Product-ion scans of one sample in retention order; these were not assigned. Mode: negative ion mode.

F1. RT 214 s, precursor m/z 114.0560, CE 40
MAJOR, over 50%: m/z 114.056
MINOR, up to 10%: m/z 51.848 / 94.802 / 95.224 / 97.987 / 103.451

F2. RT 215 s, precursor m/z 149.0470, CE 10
MAJOR, over 50%: m/z 61.988 / 63.993 / 149.047
MODERATE, 10 to 50%: m/z 69.029

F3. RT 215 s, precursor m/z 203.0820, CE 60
MAJOR, over 50%: m/z 59.014
MODERATE, 10 to 50%: m/z 201.072
MINOR, up to 10%: m/z 61.018

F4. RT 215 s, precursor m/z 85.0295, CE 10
MAJOR, over 50%: m/z 57.994 / 85.029

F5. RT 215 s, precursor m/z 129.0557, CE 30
MAJOR, over 50%: m/z 109.546

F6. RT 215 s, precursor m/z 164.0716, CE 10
MAJOR, over 50%: m/z 164.072
MODERATE, 10 to 50%: m/z 153.223

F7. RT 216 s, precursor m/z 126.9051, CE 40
MAJOR, over 50%: m/z 126.905
MINOR, up to 10%: m/z 59.014

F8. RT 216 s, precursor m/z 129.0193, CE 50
MAJOR, over 50%: m/z 121.566

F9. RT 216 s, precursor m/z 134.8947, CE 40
MAJOR, over 50%: m/z 134.895
MODERATE, 10 to 50%: m/z 66.010 / 93.021 / 108.032
MINOR, up to 10%: m/z 65.015 / 75.992 / 92.026 / 97.082 / 99.926

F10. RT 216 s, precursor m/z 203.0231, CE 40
MAJOR, over 50%: m/z 59.014
MODERATE, 10 to 50%: m/z 201.072
MINOR, up to 10%: m/z 61.018 / 161.013 / 203.024

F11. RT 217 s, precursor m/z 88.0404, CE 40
MAJOR, over 50%: m/z 88.040
MINOR, up to 10%: m/z 53.926 / 68.301 / 77.807

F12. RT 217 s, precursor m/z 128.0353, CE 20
MAJOR, over 50%: m/z 128.035
MINOR, up to 10%: m/z 99.994

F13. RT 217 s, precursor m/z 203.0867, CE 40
MAJOR, over 50%: m/z 59.014 / 203.087
MODERATE, 10 to 50%: m/z 201.071
MINOR, up to 10%: m/z 159.033

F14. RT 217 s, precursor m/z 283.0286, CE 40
MAJOR, over 50%: m/z 202.079 / 203.087
MODERATE, 10 to 50%: m/z 59.014 / 201.026 / 201.072
MINOR, up to 10%: m/z 54.998 / 117.976 / 118.970 / 139.996 / 203.889 / 266.050

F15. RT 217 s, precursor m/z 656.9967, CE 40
MAJOR, over 50%: m/z 202.079 / 203.088
MODERATE, 10 to 50%: m/z 59.014 / 141.017 / 201.072 / 246.981 / 328.984
MINOR, up to 10%: m/z 410.987

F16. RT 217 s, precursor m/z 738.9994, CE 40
MAJOR, over 50%: m/z 202.079 / 203.087
MODERATE, 10 to 50%: m/z 59.014 / 141.017 / 201.072 / 246.982 / 328.985 / 410.989
MINOR, up to 10%: m/z 59.077 / 61.989 / 164.068 / 304.069 / 577.322 / 655.366

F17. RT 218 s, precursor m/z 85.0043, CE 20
MAJOR, over 50%: m/z 77.798

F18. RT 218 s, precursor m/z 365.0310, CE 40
MAJOR, over 50%: m/z 202.079 / 203.088
MODERATE, 10 to 50%: m/z 59.014 / 118.970 / 201.026 / 201.072
MINOR, up to 10%: m/z 171.110 / 294.907

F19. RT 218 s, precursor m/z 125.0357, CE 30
MAJOR, over 50%: m/z 59.014
MODERATE, 10 to 50%: m/z 125.035
MINOR, up to 10%: m/z 67.283

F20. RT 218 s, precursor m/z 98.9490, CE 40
MAJOR, over 50%: m/z 98.949
MODERATE, 10 to 50%: m/z 59.014

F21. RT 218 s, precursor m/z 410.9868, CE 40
MAJOR, over 50%: m/z 202.079 / 203.087
MODERATE, 10 to 50%: m/z 59.014 / 141.017 / 201.071 / 246.982
MINOR, up to 10%: m/z 328.986

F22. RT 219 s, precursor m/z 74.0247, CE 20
MAJOR, over 50%: m/z 74.025
MINOR, up to 10%: m/z 74.004

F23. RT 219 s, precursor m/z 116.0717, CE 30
MAJOR, over 50%: m/z 116.072
MODERATE, 10 to 50%: m/z 99.926

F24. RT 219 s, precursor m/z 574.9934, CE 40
MAJOR, over 50%: m/z 201.071 / 202.079 / 203.087
MODERATE, 10 to 50%: m/z 59.014 / 141.017 / 246.981 / 328.985
MINOR, up to 10%: m/z 142.875 / 180.922

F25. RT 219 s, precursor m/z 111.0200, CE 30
MAJOR, over 50%: m/z 111.020
MINOR, up to 10%: m/z 63.785 / 74.892 / 80.415 / 98.855 / 108.826

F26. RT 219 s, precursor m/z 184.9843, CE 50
MAJOR, over 50%: m/z 78.959 / 110.985 / 118.992 / 136.025

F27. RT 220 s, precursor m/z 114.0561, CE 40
MAJOR, over 50%: m/z 114.056
MODERATE, 10 to 50%: m/z 86.309
MINOR, up to 10%: m/z 59.991 / 62.093 / 92.135

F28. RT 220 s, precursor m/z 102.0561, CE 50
MAJOR, over 50%: m/z 61.988
MODERATE, 10 to 50%: m/z 54.435 / 59.767 / 102.056

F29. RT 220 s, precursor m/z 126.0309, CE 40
MAJOR, over 50%: m/z 126.031
MODERATE, 10 to 50%: m/z 55.030 / 58.913

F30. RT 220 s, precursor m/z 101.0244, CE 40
MAJOR, over 50%: m/z 52.958 / 61.989

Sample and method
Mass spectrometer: Thermo Orbitrap Exploris 120
Study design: Intestinal epithelial cell-specific TIGAR knockout mice were compared with floxed control mice to test whether accumulation of 6-phosphogluconate and lactate seen in TIGAR-knockout cells is conserved in vivo. Colon tissue from three mice per genotype was analysed by untargeted metabolomics.
Run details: run type: pooled QC; method: QC scan range m/z 70-1050; chromatography: HILIC; Atlantis Premier BEH Z-HILIC Column (2.1 × 100 mm, 1.7 μm); material: Colon
Project: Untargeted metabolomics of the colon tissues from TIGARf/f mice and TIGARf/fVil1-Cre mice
